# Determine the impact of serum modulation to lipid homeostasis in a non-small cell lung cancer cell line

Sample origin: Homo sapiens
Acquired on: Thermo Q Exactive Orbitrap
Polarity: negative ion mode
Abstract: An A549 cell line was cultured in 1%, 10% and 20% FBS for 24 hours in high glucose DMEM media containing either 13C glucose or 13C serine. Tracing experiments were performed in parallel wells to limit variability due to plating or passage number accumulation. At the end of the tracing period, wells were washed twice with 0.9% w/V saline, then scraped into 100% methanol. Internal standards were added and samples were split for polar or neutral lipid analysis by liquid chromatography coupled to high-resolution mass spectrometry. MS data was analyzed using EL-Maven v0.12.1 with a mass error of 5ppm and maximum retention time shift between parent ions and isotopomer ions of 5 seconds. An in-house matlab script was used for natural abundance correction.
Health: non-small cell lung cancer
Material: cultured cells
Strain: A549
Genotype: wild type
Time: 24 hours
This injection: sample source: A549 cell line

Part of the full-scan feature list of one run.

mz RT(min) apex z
822.609 20.25 2.3e5 1
506.126 20.25 5.3e4 -
922.200 20.26 5.3e4 -
661.145 20.26 4.6e4 -
511.474 20.27 1.2e5 -
943.198 20.27 5.8e4 -
855.202 20.27 5.4e4 -
648.542 20.29 8.3e4 -
854.666 20.29 7.8e4 -
1005.197 20.29 4.4e4 -
919.216 20.30 4.9e4 -
747.729 20.31 9.4e4 1
377.097 20.31 4.4e4 -
1034.748 20.32 1.2e5 1
872.743 20.32 6.4e4 -
1007.211 20.32 4.5e4 -
923.210 20.32 4.3e4 -
468.451 20.33 6.9e4 -
849.672 20.34 1.2e5 1
1173.748 20.35 8.5e4 -
927.688 20.36 1.8e5 1
830.680 20.36 6.2e4 -
387.115 20.36 4.5e4 -
905.200 20.36 4.5e4 -
1113.205 20.36 4.3e4 -
864.717 20.37 5.7e4 -
945.171 20.37 5.1e4 -
467.448 20.38 2.3e5 -
758.127 20.38 6.7e4 -
694.113 20.38 6.1e4 -
734.144 20.38 6.0e4 -
564.105 20.38 5.8e4 -
678.608 20.38 5.4e4 -
950.167 20.38 5.2e4 -
805.168 20.38 4.9e4 -
817.142 20.38 4.8e4 -
543.501 20.38 4.4e4 -
863.166 20.39 6.3e4 -
1009.184 20.39 5.9e4 -
1130.266 20.39 4.6e4 -
943.167 20.40 2.2e5 -
758.145 20.40 8.0e4 -
877.759 20.40 6.9e4 -
874.749 20.40 6.4e4 -
1143.202 20.40 6.1e4 -
694.131 20.40 5.9e4 -
921.165 20.40 5.8e4 -
876.755 20.40 4.3e4 -
717.718 20.41 1.6e5 1
501.068 20.41 7.3e4 -
607.111 20.42 5.6e4 -
379.156 20.42 4.7e4 -
1049.191 20.43 5.5e4 -
881.156 20.43 5.3e4 -
535.547 20.44 6.5e4 -
857.151 20.44 5.2e4 -
567.079 20.44 5.1e4 -
1045.720 20.44 4.3e4 -
654.582 20.45 1.8e5 1
872.704 20.45 1.4e5 1
822.140 20.45 6.8e4 -
1116.248 20.45 4.8e4 -
341.109 20.45 4.5e4 -
837.697 20.47 5.0e4 -
848.701 20.48 7.8e4 -
991.194 20.48 5.4e4 -
842.681 20.48 5.2e4 -
1017.217 20.48 5.0e4 -
871.700 20.49 2.4e5 -
759.607 20.49 8.6e4 1
901.671 20.49 6.4e4 -
585.131 20.49 5.6e4 -
1055.208 20.49 5.5e4 -
771.647 20.49 5.4e4 -
793.138 20.49 5.3e4 -
1180.262 20.49 5.2e4 -
773.655 20.49 5.0e4 -
798.159 20.50 6.7e4 -
1177.219 20.50 5.6e4 -
988.222 20.50 4.9e4 -
879.152 20.51 2.1e5 -
751.125 20.51 1.2e5 -
782.614 20.51 6.6e4 -
1073.199 20.51 6.2e4 -
938.226 20.51 5.9e4 -
568.119 20.51 5.4e4 -
904.728 20.51 5.0e4 -
815.139 20.52 1.7e5 -
898.708 20.52 9.0e4 1
761.614 20.52 7.5e4 -
822.158 20.52 7.0e4 -
1079.190 20.52 6.1e4 -
775.662 20.52 4.8e4 -
670.130 20.53 5.8e4 -
592.100 20.53 5.4e4 -
825.176 20.53 4.4e4 -
499.089 20.54 8.2e4 -
985.178 20.54 6.2e4 -
1077.728 20.54 6.0e4 -
1081.232 20.54 4.8e4 -
